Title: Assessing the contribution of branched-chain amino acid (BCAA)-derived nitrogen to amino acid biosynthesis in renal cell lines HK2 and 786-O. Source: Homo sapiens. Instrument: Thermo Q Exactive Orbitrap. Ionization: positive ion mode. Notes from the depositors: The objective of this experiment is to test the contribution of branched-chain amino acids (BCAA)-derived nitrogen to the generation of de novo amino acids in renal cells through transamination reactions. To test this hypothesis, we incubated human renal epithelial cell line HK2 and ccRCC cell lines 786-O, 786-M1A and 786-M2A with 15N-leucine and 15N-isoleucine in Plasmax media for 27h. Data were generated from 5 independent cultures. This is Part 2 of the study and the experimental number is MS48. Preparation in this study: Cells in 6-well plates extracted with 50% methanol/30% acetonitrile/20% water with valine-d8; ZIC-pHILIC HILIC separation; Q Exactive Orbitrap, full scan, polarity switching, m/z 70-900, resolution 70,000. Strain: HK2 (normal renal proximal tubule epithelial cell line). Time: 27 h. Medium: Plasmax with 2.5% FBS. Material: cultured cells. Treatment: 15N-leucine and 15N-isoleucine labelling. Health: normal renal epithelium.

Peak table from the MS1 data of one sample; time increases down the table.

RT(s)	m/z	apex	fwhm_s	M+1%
92	335.163	6.2e5	10	-
92	508.301	6.0e5	10	-
92	569.330	5.4e5	9	-
92	738.445	5.2e5	8	61
92	118.065	4.9e5	22	-
92	417.335	4.9e5	19	-
92	518.257	4.7e5	10	-
92	613.356	4.5e5	10	-
92	159.065	4.4e5	8	-
92	444.259	4.3e5	8	-
92	171.137	4.3e5	12	-
92	440.280	4.2e5	12	-
92	635.369	4.1e5	10	-
92	500.320	3.9e5	12	-
92	572.332	3.7e5	8	-
92	657.382	3.7e5	6	-
92	338.252	3.2e5	6	-
92	107.049	3.2e5	10	-
92	399.324	3.0e5	18	-
92	588.320	3.0e5	8	-
92	323.142	2.9e5	21	-
92	467.299	2.7e5	9	-
92	532.294	2.7e5	12	-
92	411.236	2.5e5	7	-
92	223.111	2.2e5	17	-
92	433.215	1.8e5	9	-
94	650.393	1.2e6	13	90
94	740.460	1.2e6	9	-
94	550.348	1.1e6	9	33
94	694.419	1.0e6	10	62
94	446.273	9.1e5	9	-
94	98.984	9.0e5	37	-
94	209.095	8.7e5	18	-
94	431.093	7.9e5	13	-
94	401.260	7.8e5	10	41
94	435.234	7.1e5	10	-
94	716.432	6.7e5	10	78
94	399.245	6.4e5	12	45
94	423.273	5.9e5	9	-
94	525.305	5.8e5	9	-
94	327.137	5.7e5	18	-
94	315.137	5.5e5	14	-
94	361.179	5.2e5	17	-
94	398.340	5.1e5	28	-
94	421.258	5.1e5	12	-
94	460.273	4.7e5	9	-
94	236.112	4.3e5	8	-
94	277.179	4.3e5	12	-
94	209.153	4.2e5	12	-
94	504.298	4.2e5	6	-
94	443.271	4.0e5	10	-
94	237.090	3.9e5	22	-
94	101.059	3.8e5	14	-
94	249.184	3.7e5	13	-
94	428.299	3.5e5	10	-
94	548.324	3.5e5	8	-
94	648.420	3.1e5	5	-
94	462.268	2.9e5	6	-
94	544.294	2.8e5	7	-
94	339.179	2.7e5	7	-
94	591.846	2.7e5	10	104
94	331.168	2.6e5	24	-
94	325.121	2.5e5	22	-
94	195.137	2.1e5	9	-
95	379.247	1.1e6	12	24
95	496.302	1.1e6	10	46
95	736.429	1.0e6	9	42
95	325.157	9.4e5	22	30
95	239.127	8.6e5	10	-
95	480.307	7.7e5	10	-
95	508.374	7.4e5	10	-
95	416.247	7.2e5	9	-
95	327.173	6.9e5	28	33
95	357.234	6.7e5	9	-
95	503.292	6.6e5	9	-
95	377.232	6.5e5	9	-
95	547.317	5.6e5	9	-
95	451.229	4.9e5	12	-
95	502.291	4.7e5	9	-
95	155.046	4.3e5	8	-
95	204.105	4.3e5	8	-
95	500.268	4.2e5	8	-
95	459.265	4.2e5	10	-
95	456.242	4.1e5	6	-
95	506.358	4.1e5	10	-
95	662.356	4.1e5	9	-
95	568.338	4.0e5	8	-
95	235.153	3.9e5	6	-
95	725.555	3.8e5	15	-
95	267.137	3.8e5	15	-
95	335.221	3.5e5	9	-
95	526.291	3.2e5	9	-
95	522.318	3.1e5	7	-
95	510.281	2.8e5	9	-
95	550.383	2.6e5	6	-
95	339.137	2.6e5	21	-
95	225.148	2.6e5	9	-
95	427.387	2.5e5	8	-
95	467.224	2.4e5	8	-
95	464.311	2.4e5	8	-
96	163.075	1.1e6	10	-
96	372.221	1.0e6	9	-
96	105.070	9.0e5	26	-
96	192.138	6.7e5	8	-
96	426.356	6.3e5	9	-
96	524.371	4.4e5	9	-
96	481.279	4.3e5	12	-
96	412.216	4.1e5	6	-
96	578.336	3.4e5	10	-
96	546.354	3.2e5	8	-
96	438.296	3.0e5	8	-
96	386.201	3.0e5	13	-
96	570.354	2.9e5	9	-
96	228.195	2.8e5	5	-
96	355.219	2.4e5	8	-
97	299.109	1.1e6	6	-
97	207.158	9.2e5	9	-
97	474.290	8.5e5	12	55
97	117.069	8.1e5	28	-
97	544.337	7.7e5	12	32
97	172.133	6.6e5	10	-
97	452.276	6.3e5	12	58
97	244.190	6.2e5	6	-
97	436.354	4.7e5	8	-
97	399.357	4.6e5	8	-
97	618.331	4.5e5	9	-
97	251.142	4.0e5	30	-
97	226.179	3.9e5	8	-
97	255.101	3.2e5	21	-
97	249.126	3.0e5	27	-
97	149.059	2.8e5	13	-
97	309.162	2.8e5	31	-
99	494.322	7.6e5	9	29
99	574.304	5.2e5	10	-
99	408.322	5.0e5	10	-
99	363.176	4.9e5	15	-
99	430.263	4.3e5	8	-
99	239.106	4.1e5	21	-
99	437.252	3.6e5	9	-
99	342.175	3.5e5	12	-
99	408.250	2.8e5	6	-
99	576.320	2.0e5	8	-
100	371.325	1.1e6	8	24
100	247.110	1.1e6	8	-
100	239.174	9.4e5	9	-
100	371.226	4.7e5	5	-
100	491.359	4.5e5	6	-
100	452.310	3.7e5	7	-
100	223.117	3.3e5	5	-
100	126.091	3.1e5	13	-
100	666.387	2.3e5	12	-
100	232.190	2.1e5	13	-
101	372.309	6.8e5	9	-
101	179.127	6.3e5	8	-
101	221.095	6.2e5	27	-
101	490.284	5.8e5	13	-
101	288.288	3.4e5	31	-
101	210.169	3.0e5	5	-
101	332.199	2.7e5	22	-
101	314.161	2.1e5	13	-
101	202.179	1.6e5	21	-
103	327.200	1.1e6	6	-
103	446.258	8.6e5	12	-
103	185.128	8.2e5	37	-
103	442.227	6.6e5	9	-
103	165.112	6.0e5	5	-
103	486.252	5.8e5	10	-
103	367.195	4.9e5	6	-
103	534.310	4.1e5	13	-
103	298.149	4.1e5	10	-
103	365.276	4.0e5	5	-
103	183.101	2.9e5	13	-
103	622.362	2.6e5	13	-
103	146.117	2.4e5	14	-
103	167.154	2.4e5	14	-
103	430.227	2.2e5	5	-
103	680.367	2.2e5	6	-
103	153.090	1.9e5	6	-
103	383.329	1.4e5	11	-
104	340.195	1.1e6	6	-
104	328.159	1.1e6	6	-
104	372.185	1.0e6	6	-
104	159.047	8.9e5	5	-
104	323.169	8.7e5	5	-
104	235.117	8.4e5	6	-
104	416.211	7.8e5	9	-
104	284.133	7.1e5	5	-
104	297.153	6.9e5	8	-
104	398.201	5.9e5	10	-
104	460.237	5.8e5	12	-
104	504.263	4.3e5	13	-
104	330.211	4.0e5	6	-
104	133.085	3.5e5	9	-
104	354.174	3.2e5	6	-
104	254.122	3.1e5	10	-
104	167.106	2.9e5	15	-
104	177.111	2.9e5	13	-
104	548.289	2.8e5	10	-
104	444.242	2.7e5	9	-
104	306.180	2.6e5	8	-
104	89.059	2.4e5	10	-
104	381.145	2.1e5	22	-
104	202.085	1.7e5	24	-
104	87.044	1.7e5	30	-
104	107.070	1.6e5	60	-
105	279.143	9.4e5	6	-
105	226.128	8.1e5	5	-
105	354.143	7.8e5	6	-
105	144.065	7.7e5	5	-
105	275.109	5.2e5	5	-
105	296.169	5.2e5	5	-
105	260.185	5.2e5	6	-
105	116.052	4.7e5	5	-
105	247.166	3.8e5	9	-
105	170.117	3.7e5	5	-
105	212.148	3.6e5	5	-
105	174.112	2.8e5	9	-
105	198.112	2.8e5	9	-
105	186.112	2.5e5	6	-
105	166.097	2.5e5	17	-
105	173.080	2.5e5	12	-
105	257.148	2.4e5	19	-
105	345.150	2.1e5	6	-
105	242.117	2.0e5	5	-
105	116.070	1.8e5	24	-
105	228.122	1.8e5	12	-
105	269.052	1.7e5	6	-
106	109.058	1.2e6	5	-
106	139.017	1.1e6	8	-
106	86.060	9.7e5	23	-
106	158.153	7.9e5	30	-
106	167.086	7.0e5	6	-
106	194.117	6.8e5	18	-
106	231.083	6.0e5	5	-
106	229.060	5.9e5	6	-
106	355.062	4.8e5	8	-
106	267.144	4.5e5	9	-
106	172.096	3.9e5	14	-
106	225.133	3.2e5	8	-
106	180.101	3.1e5	17	-
106	189.123	2.7e5	10	-
106	196.096	2.6e5	9	-
106	304.211	2.5e5	6	-
106	108.080	2.4e5	9	-
106	128.107	1.8e5	16	-
106	100.080	1.7e5	6	-
106	399.343	1.7e5	21	-
106	254.157	1.5e5	30	-
108	312.181	1.0e6	35	16
108	151.096	7.2e5	57	-
108	180.044	3.0e5	21	-
108	367.334	2.9e5	18	-
108	154.086	1.9e5	6	-
108	106.086	1.9e5	22	-
108	397.139	1.8e5	13	-
108	261.158	1.6e5	6	-
108	147.080	1.6e5	17	-
109	271.073	9.2e5	9	-
109	158.081	3.2e5	14	-
109	255.144	2.5e5	6	-
109	160.096	2.0e5	14	-
109	369.145	1.3e5	17	-
110	202.107	1.0e6	11	14
110	146.026	8.9e5	9	-
110	305.123	6.1e5	8	-
110	193.094	4.8e5	14	-
110	184.096	4.7e5	9	-
110	125.071	4.0e5	11	-
110	232.040	2.3e5	17	-
110	91.054	2.1e5	14	-
110	383.160	2.0e5	22	-
110	223.095	1.7e5	12	-
110	151.111	1.4e5	27	-
110	383.124	1.3e5	14	-
110	386.377	1.3e5	13	-
110	145.097	1.2e5	27	-
111	435.212	4.6e5	41	30
111	453.186	3.9e5	8	-
111	324.090	3.6e5	8	-
111	258.073	2.6e5	9	-
111	221.115	2.4e5	6	-
111	125.107	2.2e5	18	-
111	429.238	2.2e5	27	-
111	445.163	2.2e5	19	-
111	139.050	2.0e5	14	-
111	101.107	1.8e5	40	-
111	237.910	1.8e5	8	-
111	95.060	1.3e5	14	-
111	172.169	1.3e5	22	-
111	353.150	1.2e5	7	-
111	223.111	1.2e5	14	-
111	172.109	1.0e5	9	-
111	244.153	1.0e5	12	-
113	157.169	8.7e5	36	-
113	245.094	6.0e5	9	-
113	97.991	4.2e5	22	-
113	128.070	3.1e5	16	-
113	198.087	2.8e5	9	-
113	146.081	2.6e5	37	-
113	274.164	2.1e5	9	-
113	267.076	1.5e5	5	-
113	443.321	1.4e5	17	-
113	235.153	1.3e5	27	-
113	122.081	1.3e5	24	-
113	365.319	1.1e5	22	-
113	189.073	1.1e5	9	-
113	148.096	1.1e5	13	-
113	210.169	9.5e4	45	-
114	146.165	4.4e5	18	-
114	123.040	3.1e5	21	-
114	212.105	3.1e5	19	-
114	213.093	2.6e5	21	-
114	187.057	2.4e5	7	-
114	202.921	2.3e5	18	-
114	158.096	1.3e5	17	-
114	112.120	1.2e5	22	-
114	233.131	1.1e5	13	-
114	308.884	9.2e4	22	-
114	254.993	9.1e4	43	-
115	139.017	9.8e5	18	-
115	212.103	2.9e5	19	-
115	275.102	2.8e5	21	-
115	244.117	2.7e5	19	-
115	315.157	2.6e5	15	-
115	275.135	1.9e5	31	-
115	306.253	1.3e5	46	-
115	160.180	1.2e5	9	-
115	103.086	1.0e5	22	-
115	323.142	9.2e4	12	-
117	136.112	3.5e5	160	-
117	309.202	2.9e5	17	-
117	191.048	2.0e5	15	-
117	165.075	1.7e5	7	-
117	232.111	1.3e5	17	-
117	164.073	1.1e5	12	-
117	132.065	9.4e4	19	-
117	129.077	9.1e4	27	-
118	88.112	1.6e5	17	-
118	215.093	1.5e5	17	-
118	212.081	1.2e5	12	-
118	117.091	1.1e5	23	-
118	158.173	9.2e4	29	-
119	168.945	2.1e5	47	-
119	268.892	1.4e5	17	-
119	294.154	1.1e5	15	-
119	153.090	8.9e4	27	-
121	253.154	7.3e5	42	-
121	298.273	3.2e5	35	-
121	282.278	3.1e5	33	-
121	346.030	2.5e5	122	-
122	300.288	1.1e6	32	21
122	273.090	8.5e5	28	20
122	115.094	5.5e5	28	-
122	219.112	3.5e5	26	-
122	205.085	9.6e4	37	-
122	280.262	9.4e4	21	-
122	141.065	9.3e4	21	-
123	98.984	6.4e5	24	-
123	221.137	9.9e4	21	-
124	176.037	1.0e5	16	-
124	419.314	9.0e4	34	-
124	124.075	9.0e4	24	-
126	110.060	2.4e5	36	-
126	215.125	8.9e4	13	-
127	168.122	2.3e5	55	-
127	208.133	2.0e5	26	-
128	250.987	1.4e5	43	-
130	298.096	7.1e5	11	-
130	335.024	1.2e5	19	-
130	181.107	1.1e5	11	-
130	562.341	1.1e5	9	-
131	332.330	1.3e5	21	-
131	299.092	1.1e5	13	-
133	234.917	4.1e5	48	-
135	237.195	9.7e4	42	-
136	167.092	1.9e5	16	-
137	318.899	1.0e5	36	-
140	98.984	5.5e5	10	-
142	274.909	2.3e5	43	-
143	170.096	1.2e5	46	-
145	144.927	1.2e5	37	-
147	98.984	5.1e5	13	-
148	276.195	6.5e5	40	20
148	251.174	1.3e5	48	-
148	338.265	1.0e5	35	-
148	316.187	1.0e5	46	-
148	254.172	9.0e4	25	-
151	556.440	1.4e5	65	-
151	200.200	9.0e4	50	-
152	310.234	3.2e5	88	19
152	354.284	3.1e5	128	20
152	159.047	1.3e5	9	-
153	237.910	3.5e5	18	-
153	313.174	3.3e5	69	-
153	151.032	2.5e5	11	-
153	405.198	2.4e5	90	-
153	388.226	1.6e5	44	-
153	244.190	1.3e5	11	-
153	439.381	1.0e5	84	-
155	262.143	3.8e5	10	-
